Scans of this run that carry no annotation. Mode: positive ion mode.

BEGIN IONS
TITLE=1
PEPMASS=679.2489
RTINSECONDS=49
203.997 4
336.967 5
337.104 59
338.106 10
365.133 100
366.137 22
367.147 7
END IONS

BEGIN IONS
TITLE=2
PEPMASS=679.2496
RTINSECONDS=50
209.077 4
337.102 49
338.103 13
339.105 8
365.133 100
366.138 19
END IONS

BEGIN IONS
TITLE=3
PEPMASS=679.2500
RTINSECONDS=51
337.102 44
338.107 5
365.133 100
366.136 33
367.139 7
END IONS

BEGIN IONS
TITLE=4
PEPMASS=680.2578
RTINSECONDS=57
163.074 5
265.924 4
337.104 54
337.164 5
338.106 12
339.115 7
361.013 4
365.134 100
365.697 5
366.138 25
373.114 4
488.009 4
END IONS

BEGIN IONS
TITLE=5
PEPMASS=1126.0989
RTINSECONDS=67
117.078 10
144.080 16
145.081 8
146.059 29
159.088 13
188.070 90
189.070 8
205.097 100
206.100 27
208.115 8
677.979 11
789.998 9
922.006 52
922.998 8
END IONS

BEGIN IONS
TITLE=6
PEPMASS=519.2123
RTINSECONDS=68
130.068 8
146.059 28
159.100 9
188.070 46
189.072 8
205.094 100
206.100 20
225.106 10
321.118 14
337.100 27
348.172 9
365.132 12
498.482 8
510.011 8
END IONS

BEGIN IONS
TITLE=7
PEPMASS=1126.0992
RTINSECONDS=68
146.058 15
147.064 9
188.069 94
189.072 12
205.097 100
206.097 15
426.238 9
442.438 8
567.943 9
677.974 15
802.096 8
922.014 38
923.003 10
924.023 14
END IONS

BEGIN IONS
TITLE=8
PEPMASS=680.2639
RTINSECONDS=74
337.102 59
338.106 15
365.134 100
366.136 26
367.139 12
369.118 6
403.111 5
488.044 4
638.035 5
END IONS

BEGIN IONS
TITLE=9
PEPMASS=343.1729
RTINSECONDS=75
105.032 30
106.036 6
153.065 4
155.086 5
162.924 4
163.074 100
164.077 15
165.081 5
235.061 4
235.988 5
244.085 6
253.006 5
295.080 4
END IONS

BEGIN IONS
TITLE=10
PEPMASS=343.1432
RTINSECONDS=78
105.032 44
149.060 4
152.065 4
163.073 100
164.076 15
END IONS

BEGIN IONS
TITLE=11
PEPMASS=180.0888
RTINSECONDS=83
108.999 17
113.961 17
125.097 19
137.128 15
143.107 69
143.132 15
147.028 15
155.039 19
162.077 31
171.085 100
171.128 17
173.074 15
178.058 15
180.090 44
END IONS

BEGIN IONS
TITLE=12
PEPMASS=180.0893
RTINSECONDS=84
106.037 29
118.046 19
126.105 20
137.057 36
141.962 21
143.106 100
144.107 29
165.085 34
167.092 18
171.084 55
173.082 23
178.042 21
178.094 47
180.089 97
END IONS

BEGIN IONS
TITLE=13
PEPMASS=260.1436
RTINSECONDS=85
108.079 15
109.065 14
118.045 14
141.018 18
143.102 61
168.078 14
171.084 70
180.088 100
181.051 28
191.001 15
235.082 17
243.027 49
245.066 16
258.246 25
END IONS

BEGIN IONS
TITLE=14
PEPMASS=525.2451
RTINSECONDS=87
125.091 6
137.014 6
159.032 5
225.104 5
253.009 6
269.046 5
301.011 5
337.102 12
338.107 6
365.132 100
366.137 25
367.138 8
375.179 6
523.154 5
END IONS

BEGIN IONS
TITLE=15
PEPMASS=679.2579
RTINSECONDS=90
217.116 9
222.006 5
337.103 76
338.106 19
339.113 7
365.133 100
366.137 36
367.137 6
386.281 5
388.978 6
496.000 5
500.153 5
659.541 6
668.044 5
END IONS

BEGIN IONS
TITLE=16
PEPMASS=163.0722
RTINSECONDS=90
97.992 6
98.970 7
105.032 100
106.037 9
107.040 7
110.039 8
118.042 7
121.103 6
125.982 7
132.013 7
141.067 7
147.979 6
148.049 12
163.074 64
END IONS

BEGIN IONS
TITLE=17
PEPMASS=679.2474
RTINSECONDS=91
337.103 55
338.106 7
339.123 7
365.133 100
366.137 28
367.141 5
518.160 4
523.086 4
599.533 4
END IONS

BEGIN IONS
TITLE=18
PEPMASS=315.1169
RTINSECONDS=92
105.032 34
106.034 5
111.007 4
116.964 4
149.028 4
149.059 100
150.062 13
177.090 31
178.094 8
211.068 5
212.054 4
228.042 4
312.952 5
313.158 6
END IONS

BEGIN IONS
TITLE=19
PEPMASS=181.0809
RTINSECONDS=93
95.054 25
97.966 100
129.042 22
137.130 21
141.959 37
147.080 22
148.963 18
151.049 18
155.068 22
162.073 22
165.058 18
165.088 55
173.126 18
181.082 94
END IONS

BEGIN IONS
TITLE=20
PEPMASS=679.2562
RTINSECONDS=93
337.103 75
338.104 13
365.133 100
366.136 30
367.139 7
383.096 7
667.166 4
END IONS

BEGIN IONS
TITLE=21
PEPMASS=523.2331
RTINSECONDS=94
124.991 9
139.075 8
217.069 8
222.967 9
226.110 8
282.034 9
337.094 12
365.133 100
366.136 21
367.138 12
480.475 8
489.978 8
499.015 8
519.006 8
END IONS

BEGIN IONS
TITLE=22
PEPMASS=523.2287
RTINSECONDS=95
136.057 8
208.055 8
213.103 8
226.005 7
337.103 7
348.142 8
349.111 7
365.132 100
366.138 27
381.113 7
498.491 16
508.542 7
516.513 8
519.015 7
END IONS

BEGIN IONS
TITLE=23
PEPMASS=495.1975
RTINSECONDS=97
143.113 6
145.048 6
160.024 6
181.058 7
213.978 7
277.085 7
295.029 6
303.093 6
323.091 7
337.103 100
338.106 26
339.109 8
419.097 7
464.773 10
END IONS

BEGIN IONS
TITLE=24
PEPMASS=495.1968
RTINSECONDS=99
113.065 7
185.039 9
232.980 7
300.994 7
305.012 7
319.076 7
335.170 7
337.102 100
338.106 21
339.107 11
340.091 8
348.101 8
353.131 7
399.081 7
END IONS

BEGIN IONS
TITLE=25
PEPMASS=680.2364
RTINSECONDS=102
207.024 5
243.056 4
325.124 4
327.153 5
337.104 48
338.107 7
339.113 6
353.082 5
365.134 100
366.137 24
367.147 8
537.037 5
592.742 4
605.124 4
END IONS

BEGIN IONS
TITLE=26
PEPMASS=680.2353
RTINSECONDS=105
145.062 5
235.994 4
252.927 4
290.125 4
301.011 4
337.105 65
338.108 7
339.105 5
350.982 4
365.134 100
366.136 33
367.141 6
368.138 5
505.203 5
END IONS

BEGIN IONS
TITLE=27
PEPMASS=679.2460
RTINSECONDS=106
317.038 4
337.104 55
337.241 4
338.107 20
359.111 4
365.134 100
366.136 28
END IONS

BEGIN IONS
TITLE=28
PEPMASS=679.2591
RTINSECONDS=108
188.053 6
253.949 6
261.122 6
273.933 6
290.020 6
337.104 83
338.108 21
365.133 100
365.897 6
366.136 53
367.134 10
411.077 5
435.044 6
645.211 5
END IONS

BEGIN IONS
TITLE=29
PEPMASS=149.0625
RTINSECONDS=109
94.969 31
105.032 100
113.963 24
116.037 29
117.035 33
122.035 32
122.094 26
124.982 26
128.021 36
137.058 47
139.053 28
145.103 26
END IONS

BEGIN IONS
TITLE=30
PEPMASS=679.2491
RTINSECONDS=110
141.100 4
222.083 5
240.022 4
249.141 4
313.191 4
337.104 48
338.104 7
339.104 6
365.134 100
366.137 33
367.138 12
487.565 5
497.049 5
497.936 4
END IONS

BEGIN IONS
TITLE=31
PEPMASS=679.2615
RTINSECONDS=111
209.077 5
215.954 5
238.002 5
243.034 5
306.068 5
337.103 64
338.107 28
355.144 5
365.134 100
366.138 20
367.140 14
371.158 5
427.096 6
524.301 6
END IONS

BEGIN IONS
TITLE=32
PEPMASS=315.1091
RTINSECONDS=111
89.016 6
105.032 28
106.036 14
117.072 6
149.057 100
150.062 18
177.089 42
209.160 6
231.048 7
271.127 7
292.065 11
295.012 6
305.126 7
313.161 17
END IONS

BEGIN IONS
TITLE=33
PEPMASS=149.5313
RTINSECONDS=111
104.954 30
105.033 100
106.036 28
107.046 31
109.021 28
113.963 37
123.878 28
131.999 30
134.953 44
137.030 30
137.054 48
139.056 32
147.037 31
147.965 36
END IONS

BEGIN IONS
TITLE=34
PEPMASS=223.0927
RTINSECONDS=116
103.052 3
107.044 3
133.105 3
151.040 2
179.067 3
185.082 2
186.109 2
195.056 3
205.085 4
207.095 3
207.132 4
208.996 3
211.025 2
223.092 100
END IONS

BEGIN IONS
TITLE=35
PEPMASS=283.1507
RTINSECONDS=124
103.076 5
109.102 5
125.102 5
160.989 6
163.067 5
170.131 6
172.102 5
207.092 5
247.121 5
265.140 16
265.253 6
275.020 5
281.130 8
283.151 100
END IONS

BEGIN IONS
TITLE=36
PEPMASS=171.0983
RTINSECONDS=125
109.028 2
110.033 1
111.007 3
111.043 2
112.051 1
123.077 1
126.029 6
141.053 20
142.055 6
143.059 2
151.037 3
154.026 3
169.049 20
171.098 100
END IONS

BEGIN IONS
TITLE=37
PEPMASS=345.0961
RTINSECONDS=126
105.033 30
106.036 7
110.037 5
123.040 7
137.059 7
163.074 100
164.079 19
165.046 8
193.051 13
231.100 5
239.092 5
317.095 6
327.077 6
343.110 7
END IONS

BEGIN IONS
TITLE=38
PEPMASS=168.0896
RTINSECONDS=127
111.006 11
117.090 22
121.064 11
123.040 10
130.049 8
131.105 8
141.053 10
144.046 10
149.116 100
150.118 25
151.026 8
165.036 9
166.070 8
168.089 72
END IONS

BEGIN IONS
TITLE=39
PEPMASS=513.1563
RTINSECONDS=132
105.031 7
167.068 13
170.084 8
193.059 7
225.050 7
283.154 8
307.060 8
313.254 8
363.109 7
365.136 41
366.142 12
386.063 7
449.049 9
513.156 100
END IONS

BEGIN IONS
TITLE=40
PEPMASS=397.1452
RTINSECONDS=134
146.096 7
155.049 7
167.066 10
168.071 6
184.069 7
197.080 7
209.076 57
210.079 14
235.099 7
251.128 13
291.081 7
339.150 7
345.133 8
397.144 100
END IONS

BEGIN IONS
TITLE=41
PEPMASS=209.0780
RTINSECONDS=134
131.080 3
133.025 6
136.014 4
149.059 5
149.095 3
161.059 5
163.039 4
166.062 4
178.062 11
179.035 3
179.062 6
181.085 5
194.055 14
209.077 100
END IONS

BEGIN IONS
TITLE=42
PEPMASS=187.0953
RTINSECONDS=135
95.013 8
110.033 14
111.040 13
123.078 37
125.058 38
141.089 7
151.075 23
153.054 100
154.060 42
155.067 6
169.085 24
170.058 16
185.080 72
187.094 11
END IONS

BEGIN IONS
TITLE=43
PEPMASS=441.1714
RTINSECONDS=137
115.056 6
149.026 7
149.060 6
151.041 7
195.100 7
197.051 7
211.077 7
227.058 7
251.127 10
267.121 10
299.098 7
334.098 7
438.308 7
441.170 100
END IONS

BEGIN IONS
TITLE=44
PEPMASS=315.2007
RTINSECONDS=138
105.032 34
120.068 6
141.093 5
149.059 100
150.061 15
157.083 5
177.090 31
182.081 5
297.163 5
301.177 5
313.094 6
313.121 6
313.158 13
315.201 95
END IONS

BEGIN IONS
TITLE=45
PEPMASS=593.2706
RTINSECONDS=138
107.048 14
194.071 10
197.233 8
199.086 8
250.093 9
251.124 100
281.138 18
337.101 40
338.104 14
365.131 29
366.141 11
403.147 12
433.146 10
565.519 9
END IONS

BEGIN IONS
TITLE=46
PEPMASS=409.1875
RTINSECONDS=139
110.035 5
137.035 5
161.057 12
165.053 5
183.062 7
201.161 5
210.145 6
249.106 5
251.044 6
322.084 6
406.187 6
407.180 5
407.253 5
409.182 100
END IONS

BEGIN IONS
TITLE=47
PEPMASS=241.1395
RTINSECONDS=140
99.045 9
132.102 10
133.093 9
138.014 11
167.108 9
177.088 11
181.026 10
182.087 11
197.129 27
201.082 9
224.174 9
239.087 24
239.121 15
241.140 100
END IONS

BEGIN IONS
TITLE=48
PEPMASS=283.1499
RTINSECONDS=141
103.077 7
121.025 7
132.958 7
137.133 7
154.058 8
167.146 7
209.111 8
241.016 7
249.147 9
250.143 7
265.145 9
277.075 7
281.137 24
283.150 100
END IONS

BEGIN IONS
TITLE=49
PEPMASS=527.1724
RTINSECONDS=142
207.132 6
266.151 6
267.120 11
283.153 11
311.157 5
320.919 5
325.103 5
337.109 10
338.112 9
342.228 5
348.116 6
377.134 6
388.140 6
527.172 100
END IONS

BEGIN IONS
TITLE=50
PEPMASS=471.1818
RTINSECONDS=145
137.057 5
153.055 4
155.065 6
167.067 4
181.049 4
199.038 4
209.081 10
210.083 9
243.082 12
283.124 6
283.150 8
383.084 4
438.175 4
471.182 100
END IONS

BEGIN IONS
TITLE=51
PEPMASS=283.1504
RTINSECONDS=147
117.035 3
139.112 4
149.062 4
203.103 4
211.092 3
219.130 3
239.129 4
253.107 3
265.136 17
266.141 5
267.120 5
281.099 7
281.137 12
283.151 100
END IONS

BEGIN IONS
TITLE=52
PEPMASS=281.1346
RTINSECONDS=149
105.029 9
149.096 9
165.989 9
167.068 9
181.042 9
190.076 10
225.110 9
257.089 9
260.059 10
265.139 28
266.147 14
268.081 9
279.082 18
281.134 100
END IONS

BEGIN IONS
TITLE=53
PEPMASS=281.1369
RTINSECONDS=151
93.072 10
131.047 16
149.021 11
151.076 11
154.067 9
184.101 9
205.082 33
234.994 10
239.138 10
243.025 10
247.136 10
265.143 16
279.119 11
281.133 100
END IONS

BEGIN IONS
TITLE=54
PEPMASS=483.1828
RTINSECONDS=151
107.047 3
137.028 2
137.059 4
149.098 2
225.112 2
250.077 3
252.074 4
276.767 2
295.100 2
319.120 2
333.095 2
480.175 3
480.678 3
483.182 100
END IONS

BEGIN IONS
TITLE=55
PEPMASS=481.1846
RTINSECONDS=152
122.037 17
137.058 100
138.063 16
150.066 9
194.070 12
221.059 9
238.094 9
267.102 14
283.149 10
285.112 17
297.109 10
315.123 61
316.122 9
337.106 11
END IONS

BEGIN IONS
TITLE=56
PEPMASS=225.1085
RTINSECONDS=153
99.047 12
102.925 10
105.033 14
125.091 15
139.073 16
143.108 10
149.094 19
154.159 10
165.092 17
175.046 12
192.112 10
206.078 10
209.149 18
225.107 100
END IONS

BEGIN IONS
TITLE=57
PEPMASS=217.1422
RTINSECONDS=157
97.100 20
104.999 8
107.084 16
113.094 9
125.094 22
126.096 10
143.104 11
148.059 9
158.066 8
184.056 8
185.033 10
201.102 13
204.014 9
217.140 100
END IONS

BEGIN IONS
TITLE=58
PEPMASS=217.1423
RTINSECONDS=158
95.086 15
97.100 23
107.086 13
125.097 21
126.044 13
135.046 19
135.073 13
154.036 28
161.100 16
167.105 14
174.085 14
196.086 15
197.045 18
217.142 100
END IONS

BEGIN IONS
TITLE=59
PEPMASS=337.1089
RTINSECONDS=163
92.888 41
99.045 54
123.065 41
134.070 48
167.100 54
180.096 44
197.105 41
210.156 43
273.062 43
290.044 43
303.081 50
334.159 44
335.139 44
335.182 100
END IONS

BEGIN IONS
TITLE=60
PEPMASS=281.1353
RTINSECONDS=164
109.102 5
139.035 9
165.086 9
181.052 5
181.084 5
205.123 5
207.064 10
245.151 5
247.130 5
263.124 5
265.138 8
270.071 5
279.119 17
281.135 100
END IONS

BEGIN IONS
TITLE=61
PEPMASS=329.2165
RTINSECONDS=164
105.033 4
149.058 10
155.105 3
158.089 6
175.118 5
193.086 2
267.214 2
294.184 3
311.206 2
312.150 2
312.192 5
327.077 2
327.211 2
329.217 100
END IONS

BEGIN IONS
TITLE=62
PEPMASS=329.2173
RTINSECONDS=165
105.032 6
130.100 3
149.058 23
155.106 3
158.091 5
175.116 8
189.123 5
275.196 2
294.176 4
311.206 3
312.189 7
327.137 4
327.214 5
329.217 100
END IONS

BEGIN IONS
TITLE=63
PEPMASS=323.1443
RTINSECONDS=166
97.031 10
123.082 9
159.079 10
177.087 8
178.018 8
184.104 8
193.081 12
202.110 8
207.058 8
254.076 9
265.132 8
321.127 56
321.164 9
323.143 100
END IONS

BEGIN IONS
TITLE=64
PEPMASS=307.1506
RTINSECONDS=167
91.052 6
123.115 7
133.100 7
137.063 7
181.046 23
189.126 8
201.109 6
237.017 8
249.165 8
277.064 7
286.092 8
289.164 7
305.130 8
307.151 100
END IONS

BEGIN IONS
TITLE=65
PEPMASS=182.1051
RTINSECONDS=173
107.070 10
111.012 4
154.074 10
163.132 100
164.134 8
182.105 89
END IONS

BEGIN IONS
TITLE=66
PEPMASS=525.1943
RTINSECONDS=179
105.033 9
121.028 16
124.010 9
151.038 35
211.025 9
211.068 12
281.134 11
291.026 10
313.087 25
314.089 9
365.136 100
366.140 12
438.233 9
523.249 12
END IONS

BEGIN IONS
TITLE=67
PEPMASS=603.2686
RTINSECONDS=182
209.047 25
227.058 31
245.068 35
246.071 6
263.078 21
415.163 100
416.165 25
433.171 5
END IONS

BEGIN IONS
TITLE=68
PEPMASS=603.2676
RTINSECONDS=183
167.067 12
181.050 14
190.058 9
209.046 15
227.058 40
242.084 8
245.069 29
263.081 18
337.110 8
361.131 10
365.131 14
410.094 8
415.161 100
416.166 32
END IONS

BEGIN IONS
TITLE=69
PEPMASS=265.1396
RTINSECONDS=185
91.055 4
115.052 6
127.051 4
128.060 6
173.060 10
179.105 4
205.084 8
207.135 5
209.114 14
229.141 6
249.112 5
249.147 16
263.126 5
265.140 100
END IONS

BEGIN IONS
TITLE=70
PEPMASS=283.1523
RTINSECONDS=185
105.068 11
107.047 12
127.111 12
133.064 13
145.062 10
147.077 11
149.094 9
181.086 9
183.099 23
187.109 11
207.136 11
265.142 9
281.140 18
283.149 100
END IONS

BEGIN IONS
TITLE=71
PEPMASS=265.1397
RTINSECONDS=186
107.050 4
110.060 3
141.094 3
167.106 3
190.057 3
195.064 3
205.083 4
207.135 6
209.115 16
217.075 4
229.135 5
247.132 3
249.146 3
265.139 100
END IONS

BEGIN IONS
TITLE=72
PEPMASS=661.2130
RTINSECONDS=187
149.061 11
151.037 6
177.051 22
177.091 6
181.048 100
182.051 22
199.058 12
273.113 6
301.103 28
319.118 36
320.123 6
325.091 8
343.100 36
365.133 11
END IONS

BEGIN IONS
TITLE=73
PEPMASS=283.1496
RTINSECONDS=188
111.076 5
133.105 4
165.068 4
165.087 6
185.101 4
191.101 4
208.043 4
225.089 7
225.151 5
231.148 4
249.147 6
253.082 27
281.136 9
283.152 100
END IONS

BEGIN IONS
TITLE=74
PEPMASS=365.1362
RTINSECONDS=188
150.061 6
167.098 3
219.101 3
219.142 3
243.094 5
248.139 4
249.140 6
267.092 3
290.084 3
305.123 3
305.154 3
347.152 3
363.178 6
365.135 100
END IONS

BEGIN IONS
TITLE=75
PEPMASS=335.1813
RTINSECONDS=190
95.050 7
149.059 11
150.061 14
165.091 7
201.153 9
214.022 9
242.071 7
243.133 9
263.069 8
278.092 11
283.157 9
319.147 9
333.121 12
335.181 100
END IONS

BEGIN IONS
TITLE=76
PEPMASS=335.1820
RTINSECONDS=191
105.067 13
109.063 23
120.078 14
122.035 13
135.112 14
149.058 26
150.057 35
177.091 16
192.137 15
193.130 18
221.077 16
225.059 14
231.104 18
335.180 100
END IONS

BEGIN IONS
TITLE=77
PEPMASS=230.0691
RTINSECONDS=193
105.032 37
149.058 100
150.061 18
160.988 5
179.001 6
197.009 4
211.096 39
212.098 11
230.068 69
END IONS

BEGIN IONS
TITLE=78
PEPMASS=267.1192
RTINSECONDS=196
97.993 3
133.068 3
145.069 3
189.124 4
195.117 4
211.091 4
231.131 6
245.044 3
247.096 4
247.137 5
249.107 4
249.150 7
265.140 9
267.119 100
END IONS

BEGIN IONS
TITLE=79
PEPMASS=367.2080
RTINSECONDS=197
167.065 4
195.096 6
251.124 19
252.131 5
293.139 4
309.166 11
365.135 100
365.192 12
367.207 60
END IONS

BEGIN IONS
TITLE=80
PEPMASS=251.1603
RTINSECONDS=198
100.990 4
116.057 4
128.060 5
145.101 5
151.108 5
164.112 6
178.077 5
180.035 5
191.102 5
198.027 5
219.083 4
249.111 5
249.145 7
251.160 100
END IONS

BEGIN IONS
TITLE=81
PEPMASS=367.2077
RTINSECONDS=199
167.069 5
195.098 4
251.122 19
291.160 5
309.166 15
349.201 6
365.134 100
365.198 18
367.206 52
END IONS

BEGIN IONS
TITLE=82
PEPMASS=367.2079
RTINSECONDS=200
251.123 21
309.163 7
365.135 100
365.190 18
367.209 38
END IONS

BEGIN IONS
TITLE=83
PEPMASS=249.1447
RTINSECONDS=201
91.055 8
107.087 6
111.082 7
160.055 8
183.080 6
186.057 6
188.105 6
193.090 7
199.077 7
200.088 6
231.139 8
232.080 9
234.117 6
249.144 100
END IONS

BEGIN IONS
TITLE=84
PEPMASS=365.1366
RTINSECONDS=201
134.102 2
167.072 3
181.076 2
185.110 4
191.069 2
197.134 3
243.101 4
251.122 5
276.126 2
291.198 3
328.219 3
349.194 2
363.176 4
365.135 100
END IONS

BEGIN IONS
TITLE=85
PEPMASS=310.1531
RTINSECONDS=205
101.058 12
102.063 5
111.044 25
129.053 10
201.111 91
202.113 8
273.168 100
274.171 27
275.079 7
275.174 9
291.179 88
292.182 19
293.179 8
310.154 41
END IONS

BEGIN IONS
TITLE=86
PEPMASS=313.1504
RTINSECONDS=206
105.032 15
106.037 11
131.080 6
135.115 9
149.058 100
155.044 6
177.093 9
237.090 8
241.090 6
253.090 10
275.164 7
277.139 8
293.170 9
295.138 7
END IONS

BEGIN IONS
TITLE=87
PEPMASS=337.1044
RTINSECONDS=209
121.064 2
123.039 3
125.058 2
142.076 2
148.119 2
179.105 2
221.151 3
233.065 2
259.162 2
283.090 3
319.158 3
319.204 2
335.179 19
337.103 100
END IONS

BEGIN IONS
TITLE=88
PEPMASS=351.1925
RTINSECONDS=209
111.041 29
149.018 29
154.120 23
155.032 36
170.057 74
171.064 70
181.131 100
182.144 25
195.104 30
197.077 55
225.110 36
253.106 29
349.154 29
349.197 63
END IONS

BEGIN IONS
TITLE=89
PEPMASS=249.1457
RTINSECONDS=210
112.035 6
142.063 6
143.102 5
150.061 5
162.065 5
174.067 6
192.173 5
229.071 10
231.151 5
233.108 6
233.144 5
239.107 5
247.086 11
249.145 100
END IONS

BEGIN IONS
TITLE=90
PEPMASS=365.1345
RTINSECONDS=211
133.063 2
167.069 4
193.119 4
215.130 2
224.081 3
243.100 3
248.100 3
265.144 2
270.133 3
307.149 3
313.173 3
349.200 3
363.178 6
365.135 100
END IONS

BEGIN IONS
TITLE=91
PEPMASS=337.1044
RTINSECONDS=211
178.055 5
179.110 4
209.085 4
230.128 4
242.101 4
243.121 4
244.105 4
275.080 5
277.144 3
301.090 3
321.229 4
335.147 6
335.180 24
337.103 100
END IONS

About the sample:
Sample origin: Homo sapiens
MS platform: maXis
Material: skin swab
Data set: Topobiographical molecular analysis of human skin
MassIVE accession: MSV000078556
